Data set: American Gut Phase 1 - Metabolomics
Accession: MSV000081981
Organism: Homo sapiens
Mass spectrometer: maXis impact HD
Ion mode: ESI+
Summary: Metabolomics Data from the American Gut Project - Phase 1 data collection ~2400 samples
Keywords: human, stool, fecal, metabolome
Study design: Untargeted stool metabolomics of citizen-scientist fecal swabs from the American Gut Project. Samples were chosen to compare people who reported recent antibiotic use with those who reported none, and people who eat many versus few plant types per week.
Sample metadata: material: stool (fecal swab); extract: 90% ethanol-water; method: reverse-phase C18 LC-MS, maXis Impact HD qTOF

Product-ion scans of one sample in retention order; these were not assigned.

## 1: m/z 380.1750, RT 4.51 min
major, above 33% of base peak | 105.0681; 145.1032; 147.0787; 149.0951; 319.1501; 344.2567; 361.2864; 380.1754
moderate, 8-33% | 123.1181; 165.0913; 237.1544; 245.1906; 246.1880; 321.1707

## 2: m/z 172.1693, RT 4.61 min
major, above 33% of base peak | 172.1709
moderate, 8-33% | 90.9785; 93.0685; 107.0870; 130.0101; 149.0249; 149.9421
minor, below 8% | 131.9156; 131.9274

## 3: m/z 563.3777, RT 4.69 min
major, above 33% of base peak | 563.3749
minor, below 8% | 91.0529; 188.1456; 201.1557; 221.1373; 231.1173; 235.1251; 381.9040; 416.9642; 498.1561; 543.3956; 559.9820; 560.3811; 561.3138

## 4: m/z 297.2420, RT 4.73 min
major, above 33% of base peak | 135.1193; 279.2282; 295.1582
moderate, 8-33% | 84.0826; 97.1073; 121.0985; 131.0827; 159.1147; 163.1270; 169.1266; 172.1427; 181.1583; 191.1423; 280.2358

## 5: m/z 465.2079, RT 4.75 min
major, above 33% of base peak | 465.2122
moderate, 8-33% | 119.0885; 147.1163; 265.1769; 345.1623; 405.1896; 407.1977; 412.2782
minor, below 8% | 129.0689; 269.2108; 285.1837; 325.2090; 327.1830; 414.7678

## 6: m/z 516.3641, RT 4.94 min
major, above 33% of base peak | 171.1380
moderate, 8-33% | 172.1406; 497.3324; 514.3592
minor, below 8% | 89.0600; 133.0857; 498.3314

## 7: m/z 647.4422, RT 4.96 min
major, above 33% of base peak | 171.1377
moderate, 8-33% | 172.1428; 629.4093; 647.4400
minor, below 8% | 89.0596; 133.0862; 177.1098; 325.1680; 507.2804; 630.4200

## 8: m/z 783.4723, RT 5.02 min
major, above 33% of base peak | 783.4706
moderate, 8-33% | 171.1392
minor, below 8% | 133.0856; 172.1405; 173.1417; 177.1130; 357.1671; 373.2718; 391.2833; 639.3741; 761.3752; 779.5189; 780.5457; 781.3358

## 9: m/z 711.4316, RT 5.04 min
major, above 33% of base peak | 413.2629
moderate, 8-33% | 414.2682; 709.3984
minor, below 8% | 117.0687; 135.1174; 356.2652; 374.2725; 411.2106; 411.2480; 416.2941; 506.8052; 523.0184; 534.3821; 708.3891

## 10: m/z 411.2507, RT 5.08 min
major, above 33% of base peak | 411.2500
minor, below 8% | 81.0694; 149.1352; 171.1142; 171.1467; 191.1792; 213.1551; 231.1378; 291.1573; 292.1525; 351.1819; 357.2125; 376.2924; 409.2275

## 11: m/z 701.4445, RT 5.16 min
major, above 33% of base peak | 389.2687
moderate, 8-33% | 335.2372; 353.2480; 371.2589; 390.2698
minor, below 8% | 171.1164; 215.1442; 325.2463; 336.2390; 354.2535; 372.2600; 407.2801; 698.3029; 699.3011

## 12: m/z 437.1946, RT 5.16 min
major, above 33% of base peak | 437.1977
moderate, 8-33% | 83.0490; 98.9844; 171.1439; 189.1648; 201.1499; 203.1788; 253.2322; 289.2122; 292.2631; 406.1649; 407.1258; 430.1407; 434.1454

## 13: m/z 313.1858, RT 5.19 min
major, above 33% of base peak | 85.1022; 91.0537; 313.1881
moderate, 8-33% | 77.0366; 105.0667; 135.0813; 159.0090; 161.1138; 171.0118; 185.0219; 208.1023; 249.1431; 257.1180; 292.0535

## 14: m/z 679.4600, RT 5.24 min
major, above 33% of base peak | 679.4619
minor, below 8% | 83.0842; 95.0909; 171.1067; 223.0812; 259.1773; 357.1570; 369.1659; 371.1709; 405.1701; 544.8344; 557.3019; 665.9087; 677.4116

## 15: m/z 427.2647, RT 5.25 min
major, above 33% of base peak | 285.2423
moderate, 8-33% | 254.2482; 286.2461; 408.2548; 427.2639
minor, below 8% | 99.1189; 207.1484; 284.8273; 365.2091; 366.2344; 409.2524; 409.3156; 412.7880; 425.2572

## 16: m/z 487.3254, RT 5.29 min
major, above 33% of base peak | 444.1535; 487.3221
moderate, 8-33% | 133.0988; 175.1517; 187.1425; 251.1956; 353.2370; 409.1332; 426.1319; 440.2988; 444.3064; 472.3326; 485.2978
minor, below 8% | 265.1343

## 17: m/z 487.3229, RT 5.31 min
major, above 33% of base peak | 487.3259
moderate, 8-33% | 179.1106; 188.1303; 233.1915; 247.1715; 293.2211; 307.1871; 320.1107; 346.0925; 363.0771; 426.1322; 477.7810; 484.2531; 485.3060

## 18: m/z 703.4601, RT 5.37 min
major, above 33% of base peak | 337.2530; 355.2639; 373.2745
moderate, 8-33% | 147.1176; 247.1762; 319.2374; 338.2552; 356.2670; 357.2755; 374.2745
minor, below 8% | 175.1481; 213.1665; 225.1609; 371.1597

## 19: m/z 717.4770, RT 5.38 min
major, above 33% of base peak | 355.2628; 373.2727
moderate, 8-33% | 133.0864; 213.1635; 319.2417; 337.2519; 356.2665; 374.2772; 408.3095
minor, below 8% | 147.1186; 241.1904; 338.2553; 357.2652; 371.1618

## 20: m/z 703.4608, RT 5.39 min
major, above 33% of base peak | 337.2541; 355.2641; 373.2732
moderate, 8-33% | 181.1236; 217.1542; 285.1871; 345.2127; 356.2662; 371.1626; 374.2769; 375.2758; 701.4065
minor, below 8% | 338.2561; 643.3430

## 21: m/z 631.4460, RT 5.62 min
major, above 33% of base peak | 199.1695
moderate, 8-33% | 200.1738; 631.4459
minor, below 8% | 89.0594; 133.0855; 177.1123; 613.4163; 614.4163

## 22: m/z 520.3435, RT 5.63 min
major, above 33% of base peak | 184.0734; 517.2988; 518.3028
moderate, 8-33% | 199.1701; 363.1599; 520.3435
minor, below 8% | 127.0750; 201.1666; 215.1668; 449.1630; 454.1777; 461.2556; 463.2227; 472.1952

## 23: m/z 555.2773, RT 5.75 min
major, above 33% of base peak | 555.2800
moderate, 8-33% | 133.0833; 281.2469; 473.3444; 495.2552
minor, below 8% | 159.1246; 250.1974; 319.1335; 494.2762; 496.2570; 538.2927; 553.2113; 553.2744; 553.3303

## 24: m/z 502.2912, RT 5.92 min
major, above 33% of base peak | 459.2492; 502.2932
moderate, 8-33% | 339.2527; 433.1913; 441.2420; 459.1854; 460.2501
minor, below 8% | 145.9982; 203.1746; 339.2943; 340.2887; 445.3152; 451.1938; 456.2119

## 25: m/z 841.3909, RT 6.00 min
major, above 33% of base peak | 839.4056; 841.3863
moderate, 8-33% | 144.0956; 279.2051; 502.2903; 721.3392; 722.3445; 781.3604; 839.5203
minor, below 8% | 133.0875; 167.0832; 599.3044; 649.4109; 661.3173

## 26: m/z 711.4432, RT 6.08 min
major, above 33% of base peak | 87.0451; 89.0608; 133.0854; 177.1119; 709.3445; 709.4579; 709.7864; 711.4420
moderate, 8-33% | 85.1022; 166.0908; 221.1447; 247.2072; 407.2014; 589.2998

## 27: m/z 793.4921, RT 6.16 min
major, above 33% of base peak | 227.2004; 790.5523; 790.9987; 791.5005
moderate, 8-33% | 89.0592; 133.0853; 177.1111; 228.2038; 791.5464
minor, below 8% | 87.0439; 221.1378; 247.2046; 291.2298; 773.5293

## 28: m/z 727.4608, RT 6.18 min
major, above 33% of base peak | 227.2008
moderate, 8-33% | 89.0598; 133.0858; 177.1124; 228.2038; 724.9586; 725.4626
minor, below 8% | 87.0440; 121.0648; 221.1394; 243.1515; 247.2055; 291.2326; 359.2780

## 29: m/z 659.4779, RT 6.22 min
major, above 33% of base peak | 227.2008
moderate, 8-33% | 228.2045; 641.4479; 659.4775
minor, below 8% | 89.0596; 133.0853; 177.1120; 642.4501

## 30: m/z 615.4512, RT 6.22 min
major, above 33% of base peak | 227.2008
moderate, 8-33% | 228.2043; 597.4218; 615.4520
minor, below 8% | 89.0597; 133.0858; 177.1128; 598.4247

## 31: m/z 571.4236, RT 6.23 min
major, above 33% of base peak | 227.2009
moderate, 8-33% | 228.2040; 553.3956; 571.4255
minor, below 8% | 89.0595; 133.0858; 177.1118; 554.3978

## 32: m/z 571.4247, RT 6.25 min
major, above 33% of base peak | 227.2006
moderate, 8-33% | 228.2041; 553.3948; 571.4240
minor, below 8% | 89.0594; 133.0860; 177.1125; 554.3989

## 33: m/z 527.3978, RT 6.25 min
major, above 33% of base peak | 227.2007
moderate, 8-33% | 228.2040; 509.3687
minor, below 8% | 89.0593; 133.0856; 510.3737; 527.3985

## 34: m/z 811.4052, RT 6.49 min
major, above 33% of base peak | 809.4286; 811.4131
moderate, 8-33% | 187.1489; 451.2849; 511.2993; 571.3264; 631.3541; 691.3607; 749.4036; 751.3917; 752.3895; 807.9947; 809.5247
minor, below 8% | 808.5621

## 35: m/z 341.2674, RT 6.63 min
major, above 33% of base peak | 341.2654
moderate, 8-33% | 175.1446; 199.1199
minor, below 8% | 97.1024; 171.0003; 215.1591; 262.9115; 269.1826; 280.9846; 293.0142; 326.1861

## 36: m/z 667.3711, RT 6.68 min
major, above 33% of base peak | 607.3459; 665.3904; 667.3669
moderate, 8-33% | 177.1106; 325.2704; 427.2801; 487.3039; 523.4738; 524.4744; 547.3239; 605.3609
minor, below 8% | 183.1404; 545.3406; 608.3452

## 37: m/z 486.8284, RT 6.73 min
major, above 33% of base peak | 255.2329
moderate, 8-33% | 89.0607; 133.0848; 211.2044; 256.2368; 485.3181
minor, below 8% | 81.0734; 109.0981; 149.1312; 177.1118; 211.1169; 293.7031; 305.2391; 351.2854

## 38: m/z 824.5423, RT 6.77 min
major, above 33% of base peak | 824.5422
minor, below 8% | 255.2315; 256.2366; 595.3265; 820.6005

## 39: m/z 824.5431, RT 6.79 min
major, above 33% of base peak | 824.5435
minor, below 8% | 255.2316; 256.2351; 595.3306; 820.5861

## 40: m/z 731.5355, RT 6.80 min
major, above 33% of base peak | 255.2321
moderate, 8-33% | 256.2353; 731.5332
minor, below 8% | 89.0599; 133.0854; 177.1121; 257.2404; 507.2778; 713.5072

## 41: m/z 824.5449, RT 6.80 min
major, above 33% of base peak | 824.5422
minor, below 8% | 89.0607; 177.1152; 255.2299; 256.2345; 595.3271; 820.5848; 821.5921

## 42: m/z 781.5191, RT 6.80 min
major, above 33% of base peak | 779.5132
moderate, 8-33% | 781.5199

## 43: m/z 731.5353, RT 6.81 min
major, above 33% of base peak | 255.2321
moderate, 8-33% | 133.0853; 256.2355; 713.5062; 731.5347
minor, below 8% | 89.0596; 177.1123; 714.5026

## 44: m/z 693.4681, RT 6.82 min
major, above 33% of base peak | 691.4612
moderate, 8-33% | 693.4658

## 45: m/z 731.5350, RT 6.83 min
major, above 33% of base peak | 255.2319
moderate, 8-33% | 256.2353; 731.5353
minor, below 8% | 89.0599; 133.0859; 177.1133; 713.5016; 714.5083

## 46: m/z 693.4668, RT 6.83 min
major, above 33% of base peak | 691.4611
moderate, 8-33% | 693.4662

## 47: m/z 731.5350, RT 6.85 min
major, above 33% of base peak | 255.2326
moderate, 8-33% | 256.2357; 731.5344
minor, below 8% | 89.0603; 133.0858; 177.1113; 507.2795; 713.5070; 714.5073

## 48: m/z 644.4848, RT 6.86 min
major, above 33% of base peak | 255.2320; 642.4785
moderate, 8-33% | 256.2356; 625.4512
minor, below 8% | 89.0590; 133.0859; 177.1116; 419.2235; 626.4572; 644.4823

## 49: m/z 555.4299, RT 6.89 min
major, above 33% of base peak | 255.2319
moderate, 8-33% | 256.2352; 537.3985
minor, below 8% | 89.0589; 133.0859; 257.2386; 538.4019; 555.4301

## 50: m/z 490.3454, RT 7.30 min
major, above 33% of base peak | 283.2621
moderate, 8-33% | 89.0607; 133.0869; 177.1232; 284.2648
minor, below 8% | 83.0837; 144.0737; 166.0913; 188.0980; 269.2122; 285.2741; 318.2397; 487.3141; 488.4280

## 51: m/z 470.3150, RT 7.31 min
major, above 33% of base peak | 283.2609; 284.2658
moderate, 8-33% | 89.0584; 166.0884; 239.2429; 470.3205
minor, below 8% | 95.0842; 122.0625; 171.1123; 177.1109; 188.1051; 281.2511; 282.7884; 453.3268

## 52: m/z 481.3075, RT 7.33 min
major, above 33% of base peak | 283.2630; 481.3059
moderate, 8-33% | 89.0598; 133.0855
minor, below 8% | 83.0825; 155.0961; 175.0955; 177.1117; 199.1237; 221.1376; 239.2378; 283.1772; 284.2648; 470.3167

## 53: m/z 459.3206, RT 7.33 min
major, above 33% of base peak | 133.0851; 283.2632
moderate, 8-33% | 89.0598; 177.1107; 239.2343; 283.2116; 284.2640
minor, below 8% | 109.1025; 137.0594; 155.0972; 178.1164; 185.0862; 327.2006; 457.3298

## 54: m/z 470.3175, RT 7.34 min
major, above 33% of base peak | 283.2621
moderate, 8-33% | 89.0596; 133.0845; 284.2686; 467.8124; 470.3106
minor, below 8% | 97.0994; 144.0704; 183.1787; 188.1064; 210.1146; 233.2344; 399.2794; 468.3053

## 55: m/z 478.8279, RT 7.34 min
major, above 33% of base peak | 283.2622
moderate, 8-33% | 171.1390; 199.1669; 284.2668
minor, below 8% | 98.9833; 133.0874; 164.1031; 166.0896; 188.1013; 240.2595; 254.1065; 292.1913; 306.2772; 471.8387

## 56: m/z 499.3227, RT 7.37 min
major, above 33% of base peak | 499.3280
moderate, 8-33% | 119.0823; 129.1027; 173.1345; 179.1416; 197.1504; 218.1890; 253.1072; 261.2530; 283.2572; 419.3158; 441.3213; 497.3418; 497.4199

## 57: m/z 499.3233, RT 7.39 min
major, above 33% of base peak | 499.3247
moderate, 8-33% | 80.0502; 89.0589; 102.0663; 133.0849; 191.1849; 205.1968; 259.2211; 309.2817; 321.2782; 496.3461
minor, below 8% | 207.7832; 265.1554; 491.8665

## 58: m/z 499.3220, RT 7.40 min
major, above 33% of base peak | 499.3235
moderate, 8-33% | 89.0579; 133.0863; 144.0785; 165.0844; 200.0058; 239.1521; 247.0714; 261.2540; 288.0667; 309.2874; 377.2199; 400.7428; 483.3806

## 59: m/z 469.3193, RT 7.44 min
major, above 33% of base peak | 469.3143
moderate, 8-33% | 309.2751
minor, below 8% | 89.0571; 120.0757; 175.1458; 188.0700; 231.0832; 322.3253; 426.3142; 431.3990; 450.4578; 466.2919; 466.5278; 467.5331

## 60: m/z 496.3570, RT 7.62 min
major, above 33% of base peak | 89.0622; 99.0834; 117.0924; 133.0849; 155.0952; 177.1167; 243.1574; 283.2648; 373.2112
moderate, 8-33% | 199.1352; 210.1120; 384.2497; 461.8257; 494.4423

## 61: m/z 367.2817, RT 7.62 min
major, above 33% of base peak | 367.2853
moderate, 8-33% | 155.0301
minor, below 8% | 121.0997; 123.1198; 127.1500; 175.1551; 177.1156; 179.1803; 185.1318; 245.2209; 285.0135; 332.8933; 337.7462; 365.2827

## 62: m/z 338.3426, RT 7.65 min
major, above 33% of base peak | 338.3443
moderate, 8-33% | 89.0627; 109.0954; 177.1612; 184.0729; 252.9926; 265.1754; 282.2766; 303.2697; 303.3072
minor, below 8% | 125.0967; 175.1146; 321.3152

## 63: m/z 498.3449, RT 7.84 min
major, above 33% of base peak | 89.0594; 311.2940
moderate, 8-33% | 87.0422; 90.0642; 133.0883; 265.2478; 312.2996; 313.2969; 495.3213; 495.8270; 498.3499
minor, below 8% | 95.0874; 102.0700; 208.1327

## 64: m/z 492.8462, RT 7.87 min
major, above 33% of base peak | 311.2955
moderate, 8-33% | 87.0459; 89.0599; 133.0848; 177.1120; 312.2979
minor, below 8% | 102.0677; 124.0818; 199.1686; 221.1357; 268.8848; 282.2656; 297.2732; 477.3928

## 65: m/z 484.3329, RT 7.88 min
major, above 33% of base peak | 311.2964
moderate, 8-33% | 95.0878; 117.0929; 312.3047; 481.3551
minor, below 8% | 89.0594; 115.1107; 144.0679; 166.0906; 173.1513; 177.1135; 188.1016; 214.1357; 481.2634

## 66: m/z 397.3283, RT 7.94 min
major, above 33% of base peak | 397.3248
moderate, 8-33% | 86.0613; 137.1281; 379.3387
minor, below 8% | 211.1692

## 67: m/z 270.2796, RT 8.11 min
major, above 33% of base peak | 270.2791; 270.3115

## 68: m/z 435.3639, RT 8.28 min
major, above 33% of base peak | 98.9840
moderate, 8-33% | 116.9936
minor, below 8% | 85.1018; 99.1007; 119.0819; 164.9200; 164.9835; 236.0233; 267.1742; 268.1729; 358.2295; 433.2943; 433.3715; 433.4665

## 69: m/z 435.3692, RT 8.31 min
major, above 33% of base peak | 98.9831
moderate, 8-33% | 116.9934; 267.1737; 433.2967
minor, below 8% | 113.1305; 197.0149; 213.0038; 271.1745; 326.3169; 336.1665; 415.1906; 433.3859

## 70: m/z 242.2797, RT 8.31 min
major, above 33% of base peak | 85.1018
moderate, 8-33% | 169.1194; 181.1609; 186.2194; 202.1347

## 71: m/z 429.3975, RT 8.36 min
major, above 33% of base peak | 109.1010
moderate, 8-33% | 110.1047; 127.1104; 393.3687; 427.3011
minor, below 8% | 113.1337; 165.0562; 189.1651; 202.0986; 267.2657; 268.2666; 279.2203; 411.3795; 411.4223

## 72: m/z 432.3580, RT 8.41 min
major, above 33% of base peak | 98.9849; 191.1081; 432.3599
moderate, 8-33% | 116.9952; 151.0760; 152.0839; 163.1194; 164.0825; 165.0903; 194.9924; 228.9940; 264.7091
minor, below 8% | 158.0731; 289.1411

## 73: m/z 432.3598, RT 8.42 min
major, above 33% of base peak | 98.9842
moderate, 8-33% | 116.9900; 164.0892; 177.0875; 191.1014; 196.9834; 198.9920; 267.1657; 430.3761; 432.3606
minor, below 8% | 151.0847; 192.1086; 326.2968; 414.3079

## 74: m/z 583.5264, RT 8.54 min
major, above 33% of base peak | 86.0604; 115.0859; 116.0725; 117.0900; 203.1784; 227.2077; 240.2310; 246.1640; 267.2995; 311.2951; 312.2942; 340.2531; 352.2740; 581.3975

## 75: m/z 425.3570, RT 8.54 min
major, above 33% of base peak | 425.3595
moderate, 8-33% | 86.0955; 151.0773; 163.1548; 191.1282; 233.1625; 267.2115; 291.1853; 377.3095; 407.2900; 423.3016; 423.3668
minor, below 8% | 107.0847; 276.1617

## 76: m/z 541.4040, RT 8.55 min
major, above 33% of base peak | 541.4081
moderate, 8-33% | 117.0878; 155.1069; 157.1234; 203.1349; 283.2453; 283.2786; 308.2968; 311.2965; 539.4233
minor, below 8% | 152.0766; 164.0634; 233.1839; 282.3040

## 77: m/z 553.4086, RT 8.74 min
major, above 33% of base peak | 553.4160
moderate, 8-33% | 97.0989; 115.0711; 133.0855; 157.1219; 175.1392; 284.3105; 313.1945; 377.2588; 517.5103; 536.5231; 550.5528; 550.6268; 551.8710

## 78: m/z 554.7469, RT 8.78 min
major, above 33% of base peak | 75.0432; 117.0899; 156.9549; 162.1383; 175.1348; 186.1282; 215.1445; 233.1731; 262.1327; 537.4984; 540.2463; 551.3513; 551.5990; 552.2900

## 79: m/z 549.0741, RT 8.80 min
major, above 33% of base peak | 117.0898; 175.1332
moderate, 8-33% | 115.0718; 146.1130; 147.1175; 157.1164; 215.1635; 233.1742; 247.2065; 311.3021; 311.3308; 349.2598; 371.2591; 512.3309

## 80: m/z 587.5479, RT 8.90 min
major, above 33% of base peak | 587.5533
moderate, 8-33% | 101.0934; 115.0758; 117.0924; 120.0805; 187.1610; 191.9573; 222.1325; 338.2649; 339.2765; 425.3272; 584.4697; 585.3749; 585.4615

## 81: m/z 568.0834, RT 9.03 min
major, above 33% of base peak | 282.2798; 310.3113; 565.5670; 566.5707
moderate, 8-33% | 281.2959; 283.2811; 299.3060; 309.3293; 311.3123; 327.3389
minor, below 8% | 117.0907; 175.1349; 300.3097; 328.3377

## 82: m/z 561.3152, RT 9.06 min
major, above 33% of base peak | 282.2793; 310.3101
moderate, 8-33% | 281.2952; 299.3025; 327.3357; 559.3817
minor, below 8% | 95.0837; 124.0869; 189.1317; 309.3220; 311.3159; 558.4922; 558.8651; 559.5146

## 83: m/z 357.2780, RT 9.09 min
major, above 33% of base peak | 357.2814
moderate, 8-33% | 339.2664
minor, below 8% | 81.0692; 95.0848; 119.0841; 123.0811; 131.0876; 135.0800; 135.1171; 163.1461; 221.1550; 261.1789; 325.7534; 355.2322

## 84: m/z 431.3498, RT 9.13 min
major, above 33% of base peak | 98.9829; 431.3545
moderate, 8-33% | 85.1006; 167.0703; 179.1090; 429.2819; 429.3692
minor, below 8% | 97.1034; 172.0965; 179.0723; 202.1026; 217.1216; 344.3367; 414.3104

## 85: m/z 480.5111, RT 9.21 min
major, above 33% of base peak | 480.5182
moderate, 8-33% | 87.0423; 98.9838; 184.8986; 227.2019; 466.4201; 477.4770
minor, below 8% | 175.1359; 185.1362; 242.2555; 258.2639; 265.8464; 267.1723; 284.1752

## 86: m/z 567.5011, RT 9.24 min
major, above 33% of base peak | 282.2798; 310.3114; 565.5634
moderate, 8-33% | 281.2957; 283.2825; 299.3094; 309.3261; 311.3141; 327.3365; 567.5015
minor, below 8% | 227.1950; 282.3118; 328.3459; 476.3620

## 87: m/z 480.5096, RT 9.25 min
major, above 33% of base peak | 89.0622; 98.9839; 100.9875; 228.2327; 256.2695; 282.2741; 323.2625; 362.3417; 435.3570; 436.3641; 437.3713; 465.4575; 478.4568; 478.4945

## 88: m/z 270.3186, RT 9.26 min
major, above 33% of base peak | 270.3148
moderate, 8-33% | 85.0998
minor, below 8% | 181.0574; 268.2788

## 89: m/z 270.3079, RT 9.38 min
major, above 33% of base peak | 85.1011; 123.0457; 268.7842

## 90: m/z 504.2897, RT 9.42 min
major, above 33% of base peak | 268.2746; 458.2776; 501.3780; 502.3738; 504.2848
moderate, 8-33% | 109.0976; 185.1179; 190.0757; 381.1843; 443.3161; 446.2269; 457.2758; 502.5063; 502.5551

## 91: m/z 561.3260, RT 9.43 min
major, above 33% of base peak | 559.3792; 561.3267
moderate, 8-33% | 264.2714; 265.2737; 282.2806; 309.3263; 310.3099; 544.5104; 545.4990
minor, below 8% | 111.1145; 283.2741; 327.3340; 457.2710; 559.5352
